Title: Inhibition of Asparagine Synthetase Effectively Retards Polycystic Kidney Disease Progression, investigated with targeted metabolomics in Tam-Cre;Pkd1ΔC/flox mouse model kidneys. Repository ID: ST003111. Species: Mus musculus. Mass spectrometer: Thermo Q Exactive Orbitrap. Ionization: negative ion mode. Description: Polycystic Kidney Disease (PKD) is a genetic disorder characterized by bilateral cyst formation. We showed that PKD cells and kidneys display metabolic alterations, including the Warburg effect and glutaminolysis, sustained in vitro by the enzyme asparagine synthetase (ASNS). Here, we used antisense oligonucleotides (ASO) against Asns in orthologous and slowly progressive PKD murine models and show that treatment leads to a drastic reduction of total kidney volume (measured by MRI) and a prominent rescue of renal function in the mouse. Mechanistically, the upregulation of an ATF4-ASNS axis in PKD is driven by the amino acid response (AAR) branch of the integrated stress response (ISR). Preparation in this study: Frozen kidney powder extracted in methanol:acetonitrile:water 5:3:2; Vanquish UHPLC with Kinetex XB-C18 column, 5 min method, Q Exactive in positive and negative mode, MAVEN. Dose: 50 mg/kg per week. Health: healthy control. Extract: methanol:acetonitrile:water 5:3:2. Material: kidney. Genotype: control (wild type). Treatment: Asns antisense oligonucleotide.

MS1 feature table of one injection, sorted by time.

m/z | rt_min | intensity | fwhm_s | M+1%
185.118 | 3.80 | 1.1e5 | 2 | -
526.315 | 3.80 | 9.8e4 | 1 | -
318.885 | 3.80 | 8.8e4 | 1 | -
570.341 | 3.80 | 8.6e4 | 1 | -
191.020 | 3.81 | 5.2e5 | 5 | 6
277.874 | 3.81 | 3.8e5 | 2 | -
356.848 | 3.81 | 3.6e5 | 1 | 23
88.988 | 3.81 | 2.1e5 | 4 | -
568.362 | 3.81 | 1.7e5 | 2 | 31
416.814 | 3.81 | 1.5e5 | 1 | -
281.249 | 3.81 | 1.4e5 | 4 | 22
213.150 | 3.81 | 1.3e5 | 1 | -
236.916 | 3.81 | 1.1e5 | 2 | -
156.997 | 3.81 | 8.7e4 | 2 | -
436.821 | 3.81 | 7.9e4 | 1 | -
292.899 | 3.81 | 7.8e4 | 1 | -
258.918 | 3.81 | 7.4e4 | 1 | -
301.907 | 3.81 | 7.3e4 | 1 | -
484.364 | 3.81 | 7.3e4 | 4 | 40
98.972 | 3.81 | 4.2e5 | 2 | -
354.852 | 3.81 | 2.9e5 | 2 | 26
199.897 | 3.81 | 2.7e5 | 2 | -
295.130 | 3.81 | 2.0e5 | 4 | 18
176.949 | 3.81 | 1.3e5 | 2 | -
178.945 | 3.81 | 1.2e5 | 2 | -
96.976 | 3.81 | 1.1e5 | 3 | -
202.903 | 3.81 | 7.8e4 | 2 | -
144.977 | 3.81 | 7.4e4 | 1 | -
162.893 | 3.82 | 4.9e5 | 9 | -
159.894 | 3.82 | 3.1e5 | 8 | -
156.895 | 3.82 | 2.6e5 | 9 | -
204.904 | 3.82 | 1.2e5 | 2 | -
575.104 | 3.82 | 8.9e4 | 2 | 26
478.294 | 3.82 | 3.9e5 | 2 | 20
240.871 | 3.82 | 2.9e5 | 18 | -
237.871 | 3.82 | 2.0e5 | 18 | -
161.894 | 3.82 | 2.0e5 | 17 | -
197.901 | 3.82 | 1.8e5 | 2 | -
236.870 | 3.82 | 1.3e5 | 18 | -
352.856 | 3.82 | 1.0e5 | 2 | -
312.856 | 3.82 | 7.4e4 | 2 | -
157.123 | 3.83 | 3.5e5 | 2 | -
160.893 | 3.83 | 3.1e5 | 9 | -
274.879 | 3.83 | 2.1e5 | 3 | -
238.870 | 3.83 | 2.0e5 | 18 | -
164.896 | 3.83 | 1.8e5 | 22 | -
158.893 | 3.83 | 1.7e5 | 18 | -
594.341 | 3.83 | 1.5e5 | 1 | -
239.871 | 3.83 | 1.2e5 | 18 | -
242.873 | 3.83 | 1.2e5 | 18 | -
234.872 | 3.83 | 1.8e5 | 18 | -
818.555 | 3.83 | 1.4e5 | 4 | -
279.233 | 3.83 | 9.2e4 | 4 | -
383.317 | 3.83 | 8.0e4 | 5 | 29
171.139 | 3.84 | 2.4e5 | 2 | -
602.347 | 3.84 | 9.0e5 | 2 | 35
588.331 | 3.84 | 4.4e5 | 2 | 32
564.331 | 3.84 | 4.2e5 | 2 | 30
608.357 | 3.84 | 2.0e5 | 1 | 33
552.331 | 3.84 | 1.8e5 | 2 | 28
316.890 | 3.84 | 1.6e5 | 19 | -
271.228 | 3.84 | 1.0e5 | 4 | 23
538.315 | 3.84 | 8.5e4 | 2 | 36
580.326 | 3.85 | 2.1e5 | 2 | 27
604.326 | 3.85 | 1.8e5 | 2 | 29
348.001 | 3.85 | 1.6e5 | 10 | -
378.242 | 3.85 | 9.3e4 | 2 | 24
634.373 | 3.85 | 7.5e4 | 1 | -
96.970 | 3.86 | 1.8e5 | 18 | -
269.212 | 3.86 | 8.8e4 | 4 | -
339.003 | 3.87 | 1.1e5 | 9 | -
648.388 | 3.87 | 8.3e4 | 1 | -
196.910 | 3.87 | 7.8e4 | 8 | -
176.895 | 3.88 | 8.4e4 | 7 | -
192.911 | 3.88 | 2.7e5 | 6 | -
117.929 | 3.89 | 7.9e5 | 3 | -
199.170 | 3.89 | 8.5e4 | 3 | -
195.906 | 3.89 | 7.7e5 | 10 | -
272.883 | 3.89 | 5.4e5 | 9 | -
273.883 | 3.89 | 1.0e5 | 9 | -
94.981 | 3.91 | 5.2e5 | 6 | -
114.934 | 3.91 | 3.6e5 | 8 | -
118.927 | 3.91 | 2.0e5 | 18 | -
342.798 | 3.92 | 1.3e5 | 17 | -
114.934 | 3.93 | 3.2e5 | 3 | -
136.892 | 3.93 | 6.0e5 | 1 | -
296.829 | 3.94 | 2.2e5 | 12 | -
217.854 | 3.95 | 6.5e5 | 13 | 6
292.837 | 3.95 | 3.4e5 | 11 | -
334.797 | 3.95 | 2.2e5 | 17 | -
372.808 | 3.95 | 1.7e5 | 11 | -
136.892 | 3.95 | 7.3e5 | 4 | -
336.796 | 3.95 | 1.4e5 | 17 | -
161.100 | 3.95 | 9.9e4 | 14 | -
234.820 | 3.95 | 8.6e4 | 7 | -
316.779 | 3.96 | 4.5e5 | 11 | 34
80.917 | 3.96 | 4.2e5 | 2 | -
214.859 | 3.96 | 2.8e5 | 13 | -
94.981 | 3.97 | 5.5e5 | 6 | -
338.795 | 3.97 | 2.8e5 | 17 | -
160.893 | 3.97 | 2.1e5 | 7 | -
339.796 | 3.97 | 1.6e5 | 17 | -
74.025 | 3.97 | 1.6e5 | 10 | -
340.796 | 3.97 | 3.5e5 | 17 | -
337.797 | 3.97 | 2.4e5 | 17 | -
257.846 | 3.97 | 7.9e4 | 14 | -
256.846 | 3.98 | 3.1e5 | 15 | -
126.965 | 3.99 | 5.4e5 | 2 | -
78.919 | 4.00 | 4.3e5 | 41 | -
162.893 | 4.00 | 3.0e5 | 4 | -
89.024 | 4.00 | 2.1e5 | 4 | -
135.895 | 4.00 | 1.7e5 | 4 | -
314.785 | 4.00 | 7.9e4 | 11 | -
218.852 | 4.00 | 1.5e5 | 13 | -
156.921 | 4.01 | 1.1e5 | 28 | -
80.917 | 4.02 | 4.4e5 | 8 | -
156.895 | 4.02 | 1.7e5 | 16 | -
136.892 | 4.04 | 2.9e5 | 4 | -
191.020 | 4.04 | 1.6e5 | 5 | -
109.041 | 4.04 | 1.5e5 | 4 | -
126.965 | 4.05 | 5.2e5 | 2 | -
117.929 | 4.05 | 6.1e5 | 2 | -
94.981 | 4.05 | 4.7e5 | 2 | -
151.040 | 4.05 | 1.9e5 | 22 | -
162.893 | 4.05 | 2.9e5 | 3 | -
94.981 | 4.08 | 4.5e5 | 2 | -
89.024 | 4.08 | 2.2e5 | 3 | -
136.892 | 4.08 | 2.2e5 | 1 | -
141.017 | 4.09 | 3.6e5 | 2 | -
94.981 | 4.10 | 4.2e5 | 6 | -
162.893 | 4.10 | 2.6e5 | 7 | -
89.024 | 4.10 | 2.0e5 | 2 | -
126.965 | 4.11 | 4.9e5 | 2 | -
192.911 | 4.12 | 1.7e5 | 9 | -
195.906 | 4.12 | 4.8e5 | 31 | -
117.929 | 4.14 | 4.0e5 | 1 | -
109.041 | 4.14 | 1.8e5 | 5 | -
80.917 | 4.14 | 4.0e5 | 4 | -
204.971 | 4.14 | 1.9e5 | 9 | -
310.935 | 4.14 | 8.6e4 | 7 | -
114.934 | 4.15 | 1.8e5 | 2 | -
270.942 | 4.15 | 1.1e5 | 6 | -
228.932 | 4.15 | 7.8e4 | 7 | -
117.929 | 4.15 | 4.0e5 | 1 | -
99.006 | 4.15 | 3.2e5 | 8 | -
246.981 | 4.15 | 1.1e5 | 8 | -
286.974 | 4.15 | 7.8e4 | 9 | -
127.001 | 4.15 | 6.7e5 | 8 | 4
84.991 | 4.15 | 1.6e5 | 13 | -
100.986 | 4.15 | 9.5e4 | 9 | -
89.024 | 4.16 | 2.0e5 | 3 | -
181.009 | 4.16 | 1.2e5 | 9 | -
162.960 | 4.16 | 8.6e4 | 8 | -
126.965 | 4.16 | 4.8e5 | 2 | -
109.041 | 4.16 | 1.5e5 | 1 | -
83.025 | 4.17 | 8.1e5 | 7 | -
117.929 | 4.17 | 3.9e5 | 3 | -
94.981 | 4.19 | 3.5e5 | 7 | -
83.025 | 4.20 | 8.8e5 | 1 | -
126.965 | 4.20 | 4.8e5 | 2 | -
74.025 | 4.20 | 1.8e5 | 1 | -
89.024 | 4.21 | 2.2e5 | 9 | -
141.017 | 4.22 | 8.7e5 | 5 | -
151.040 | 4.22 | 1.9e5 | 6 | -
162.894 | 4.22 | 2.5e5 | 3 | -
117.929 | 4.23 | 3.6e5 | 2 | -
83.025 | 4.24 | 9.7e5 | 2 | -
126.965 | 4.24 | 5.4e5 | 2 | -
74.025 | 4.24 | 2.0e5 | 3 | -
106.041 | 4.24 | 4.3e5 | 19 | 6
126.965 | 4.25 | 5.2e5 | 1 | -
124.052 | 4.25 | 9.1e4 | 18 | -
117.929 | 4.25 | 3.3e5 | 1 | -
80.917 | 4.27 | 4.2e5 | 2 | -
74.025 | 4.27 | 2.2e5 | 2 | -
132.923 | 4.27 | 1.3e5 | 9 | -
121.030 | 4.27 | 7.9e4 | 2 | -
122.036 | 4.27 | 7.1e4 | 3 | -
126.965 | 4.27 | 4.9e5 | 2 | -
109.041 | 4.27 | 2.3e5 | 9 | -
98.025 | 4.27 | 1.9e5 | 18 | -
97.041 | 4.27 | 1.6e5 | 12 | -
117.929 | 4.28 | 3.3e5 | 1 | -
156.895 | 4.29 | 1.2e5 | 2 | -
80.917 | 4.29 | 4.3e5 | 4 | -
68.014 | 4.30 | 2.7e5 | 9 | -
121.030 | 4.30 | 8.2e4 | 1 | -
151.040 | 4.31 | 1.8e5 | 1 | -
75.009 | 4.31 | 1.2e5 | 7 | -
132.923 | 4.31 | 1.5e5 | 3 | -
97.041 | 4.32 | 1.7e5 | 2 | -
156.895 | 4.32 | 1.3e5 | 16 | -
75.009 | 4.33 | 1.5e5 | 2 | -
109.041 | 4.33 | 2.1e5 | 2 | -
121.030 | 4.33 | 8.6e4 | 2 | -
141.017 | 4.34 | 5.7e5 | 1 | -
115.051 | 4.34 | 2.3e5 | 24 | -
93.021 | 4.35 | 1.0e5 | 15 | -
80.917 | 4.35 | 4.2e5 | 3 | -
97.041 | 4.35 | 1.7e5 | 2 | -
132.923 | 4.35 | 1.4e5 | 4 | -
86.025 | 4.35 | 1.3e5 | 15 | -
121.030 | 4.35 | 7.5e4 | 1 | -
141.017 | 4.36 | 5.7e5 | 4 | -
75.009 | 4.36 | 1.6e5 | 3 | -
151.040 | 4.37 | 1.8e5 | 7 | -
162.893 | 4.37 | 2.0e5 | 4 | -
97.041 | 4.38 | 1.7e5 | 2 | 6
68.014 | 4.39 | 3.0e5 | 5 | -
94.981 | 4.39 | 2.9e5 | 2 | -
98.025 | 4.40 | 2.2e5 | 8 | -
84.991 | 4.40 | 9.9e4 | 28 | -
117.929 | 4.40 | 2.8e5 | 7 | -
132.923 | 4.40 | 1.5e5 | 2 | -
126.965 | 4.41 | 5.0e5 | 1 | -
121.030 | 4.41 | 8.1e4 | 3 | -
68.014 | 4.41 | 2.7e5 | 1 | -
115.051 | 4.41 | 2.6e5 | 5 | -
75.009 | 4.41 | 1.7e5 | 2 | -
126.965 | 4.42 | 5.0e5 | 2 | -
97.041 | 4.43 | 1.8e5 | 3 | -
68.014 | 4.43 | 2.8e5 | 2 | -
75.009 | 4.43 | 2.1e5 | 2 | -
99.020 | 4.43 | 1.4e5 | 16 | -
109.041 | 4.44 | 2.0e5 | 2 | -
151.040 | 4.45 | 1.7e5 | 1 | -
121.030 | 4.45 | 8.1e4 | 3 | -
132.923 | 4.45 | 1.7e5 | 2 | -
120.032 | 4.45 | 1.3e5 | 18 | -
126.965 | 4.46 | 5.1e5 | 2 | -
68.014 | 4.46 | 3.0e5 | 1 | -
114.934 | 4.46 | 1.3e5 | 2 | -
151.040 | 4.46 | 1.9e5 | 4 | -
115.051 | 4.46 | 2.6e5 | 5 | -
97.041 | 4.46 | 1.7e5 | 2 | -
99.020 | 4.46 | 1.5e5 | 1 | -
92.025 | 4.46 | 1.2e5 | 17 | -
86.025 | 4.47 | 1.5e5 | 4 | -
113.036 | 4.49 | 1.4e5 | 18 | -
68.014 | 4.49 | 3.2e5 | 3 | -
98.025 | 4.49 | 2.8e5 | 6 | -
109.041 | 4.49 | 2.2e5 | 6 | -
107.025 | 4.49 | 7.3e4 | 21 | -
122.036 | 4.49 | 7.1e4 | 12 | -
74.025 | 4.50 | 2.6e5 | 15 | -
75.009 | 4.50 | 2.5e5 | 3 | -
97.041 | 4.50 | 1.9e5 | 2 | -
86.025 | 4.50 | 1.5e5 | 1 | -
126.965 | 4.51 | 5.1e5 | 4 | -
162.893 | 4.51 | 1.7e5 | 4 | -
94.981 | 4.52 | 2.6e5 | 2 | -
97.041 | 4.52 | 1.8e5 | 4 | -
115.051 | 4.53 | 2.7e5 | 2 | -
86.025 | 4.53 | 1.7e5 | 3 | -
121.030 | 4.53 | 9.1e4 | 5 | -
117.929 | 4.53 | 2.6e5 | 1 | -
132.923 | 4.53 | 1.6e5 | 5 | -
98.025 | 4.54 | 2.6e5 | 1 | -
68.014 | 4.55 | 2.8e5 | 3 | -
117.929 | 4.55 | 2.5e5 | 6 | -
94.981 | 4.55 | 2.5e5 | 4 | -
126.965 | 4.57 | 4.8e5 | 3 | -
141.017 | 4.57 | 4.3e5 | 2 | -
80.917 | 4.58 | 4.2e5 | 2 | -
68.014 | 4.58 | 2.9e5 | 1 | -
86.025 | 4.58 | 1.5e5 | 2 | -
113.036 | 4.58 | 1.5e5 | 4 | -
93.021 | 4.58 | 8.9e4 | 5 | -
120.032 | 4.58 | 1.3e5 | 3 | -
72.009 | 4.58 | 1.3e5 | 20 | -
86.025 | 4.59 | 1.5e5 | 1 | -
115.051 | 4.60 | 2.8e5 | 4 | -
121.030 | 4.60 | 8.9e4 | 4 | -
94.981 | 4.61 | 2.4e5 | 2 | -
98.025 | 4.62 | 2.8e5 | 4 | -
97.041 | 4.62 | 1.8e5 | 4 | -
113.036 | 4.63 | 1.5e5 | 3 | -
126.965 | 4.63 | 5.2e5 | 3 | -
162.893 | 4.63 | 1.4e5 | 5 | -
121.030 | 4.63 | 9.0e4 | 2 | -
80.917 | 4.64 | 4.4e5 | 5 | -
141.017 | 4.64 | 3.7e5 | 2 | -
68.014 | 4.64 | 3.2e5 | 5 | -
74.025 | 4.64 | 2.7e5 | 7 | -
109.041 | 4.64 | 1.7e5 | 6 | -
126.965 | 4.65 | 4.7e5 | 1 | -
98.025 | 4.65 | 2.6e5 | 3 | -
83.025 | 4.66 | 9.3e5 | 1 | -
86.025 | 4.66 | 1.5e5 | 4 | -
151.040 | 4.66 | 1.9e5 | 2 | -
99.020 | 4.66 | 1.5e5 | 16 | -
72.009 | 4.66 | 1.4e5 | 7 | -
120.032 | 4.66 | 1.4e5 | 4 | -
115.040 | 4.66 | 1.0e5 | 12 | -
115.051 | 4.67 | 2.7e5 | 6 | -
113.036 | 4.67 | 1.4e5 | 2 | -
121.030 | 4.67 | 9.9e4 | 2 | -
141.017 | 4.67 | 4.2e5 | 2 | -
78.919 | 4.67 | 4.1e5 | 7 | -
94.981 | 4.67 | 2.4e5 | 4 | -
126.965 | 4.68 | 5.1e5 | 3 | -
151.040 | 4.68 | 1.9e5 | 4 | -
101.024 | 4.69 | 1.3e5 | 10 | 6
147.959 | 4.69 | 9.1e4 | 4 | -
68.014 | 4.69 | 2.8e5 | 2 | -
86.025 | 4.69 | 1.7e5 | 3 | 6
121.030 | 4.70 | 9.2e4 | 2 | -
117.929 | 4.70 | 2.3e5 | 1 | -
109.041 | 4.70 | 1.5e5 | 4 | -
80.917 | 4.71 | 4.4e5 | 4 | -
94.981 | 4.71 | 2.5e5 | 1 | -
162.893 | 4.71 | 1.3e5 | 5 | -
155.002 | 4.72 | 1.8e5 | 6 | -
126.965 | 4.73 | 5.2e5 | 2 | -
98.025 | 4.73 | 3.0e5 | 5 | -
115.051 | 4.73 | 3.0e5 | 4 | -
113.036 | 4.73 | 1.6e5 | 5 | 6
86.025 | 4.73 | 1.6e5 | 2 | -
120.032 | 4.73 | 1.3e5 | 2 | -
83.025 | 4.73 | 9.9e5 | 2 | -
117.929 | 4.73 | 2.5e5 | 3 | -
132.923 | 4.73 | 1.9e5 | 12 | -
68.014 | 4.74 | 3.2e5 | 3 | -
93.021 | 4.74 | 9.7e4 | 14 | -
141.017 | 4.76 | 4.1e5 | 4 | -
151.040 | 4.76 | 1.8e5 | 3 | -
68.014 | 4.77 | 3.3e5 | 2 | -
86.025 | 4.77 | 1.6e5 | 2 | -
132.923 | 4.77 | 1.6e5 | 1 | -
121.030 | 4.77 | 8.9e4 | 4 | -
80.917 | 4.78 | 4.2e5 | 4 | -
78.919 | 4.78 | 4.0e5 | 3 | -
109.041 | 4.78 | 1.6e5 | 3 | -
69.009 | 4.78 | 1.3e5 | 28 | -
120.032 | 4.78 | 1.3e5 | 4 | -
68.014 | 4.79 | 3.0e5 | 1 | -
117.929 | 4.79 | 2.3e5 | 2 | -
86.025 | 4.79 | 1.6e5 | 4 | -
72.009 | 4.79 | 1.4e5 | 6 | -
98.025 | 4.80 | 2.9e5 | 3 | -
115.051 | 4.80 | 2.8e5 | 2 | -
99.020 | 4.80 | 1.5e5 | 7 | -
141.017 | 4.81 | 3.6e5 | 1 | -
83.025 | 4.81 | 9.1e5 | 1 | -
113.036 | 4.81 | 1.5e5 | 2 | -
78.919 | 4.82 | 4.0e5 | 3 | -
115.040 | 4.82 | 9.7e4 | 5 | -
83.025 | 4.82 | 9.6e5 | 2 | -
98.025 | 4.82 | 3.0e5 | 4 | -
132.923 | 4.83 | 1.6e5 | 4 | -
121.030 | 4.84 | 8.8e4 | 2 | -
72.009 | 4.84 | 1.5e5 | 5 | -
117.929 | 4.85 | 2.4e5 | 4 | -
109.041 | 4.85 | 1.6e5 | 7 | -
113.036 | 4.85 | 1.5e5 | 1 | -
78.919 | 4.86 | 4.0e5 | 2 | -
68.014 | 4.86 | 3.0e5 | 3 | -
97.041 | 4.86 | 1.7e5 | 7 | -
101.024 | 4.86 | 1.2e5 | 6 | -
115.040 | 4.86 | 9.8e4 | 2 | -
80.917 | 4.87 | 4.2e5 | 1 | -
94.981 | 4.87 | 2.2e5 | 3 | -
151.040 | 4.87 | 1.9e5 | 5 | -
113.036 | 4.87 | 1.6e5 | 5 | -
121.030 | 4.87 | 8.9e4 | 2 | -
117.929 | 4.87 | 2.2e5 | 3 | -
117.929 | 4.88 | 2.3e5 | 4 | -
120.032 | 4.88 | 1.4e5 | 2 | -
94.981 | 4.88 | 2.1e5 | 3 | -
121.030 | 4.88 | 9.2e4 | 4 | -
99.020 | 4.89 | 1.4e5 | 4 | -
83.025 | 4.89 | 9.6e5 | 3 | -
151.040 | 4.90 | 1.7e5 | 2 | -
93.021 | 4.91 | 9.5e4 | 5 | -
86.025 | 4.91 | 1.7e5 | 6 | 5
114.934 | 4.91 | 1.2e5 | 6 | -
72.009 | 4.92 | 1.5e5 | 1 | -
120.032 | 4.92 | 1.2e5 | 2 | -
115.040 | 4.92 | 9.1e4 | 6 | -
97.041 | 4.92 | 1.6e5 | 2 | -
98.025 | 4.93 | 2.9e5 | 4 | -
141.017 | 4.93 | 4.0e5 | 7 | -
94.981 | 4.93 | 2.0e5 | 1 | -
84.991 | 4.94 | 8.9e4 | 10 | -
126.965 | 4.95 | 5.1e5 | 2 | -
98.025 | 4.95 | 2.7e5 | 2 | -
94.981 | 4.95 | 2.0e5 | 2 | -
151.040 | 4.95 | 1.7e5 | 4 | -
98.025 | 4.97 | 2.8e5 | 2 | -
72.009 | 4.97 | 1.6e5 | 3 | -
68.014 | 4.98 | 2.9e5 | 5 | -
83.025 | 4.99 | 9.6e5 | 2 | -
141.017 | 4.99 | 4.2e5 | 3 | -
72.009 | 4.99 | 1.5e5 | 2 | -
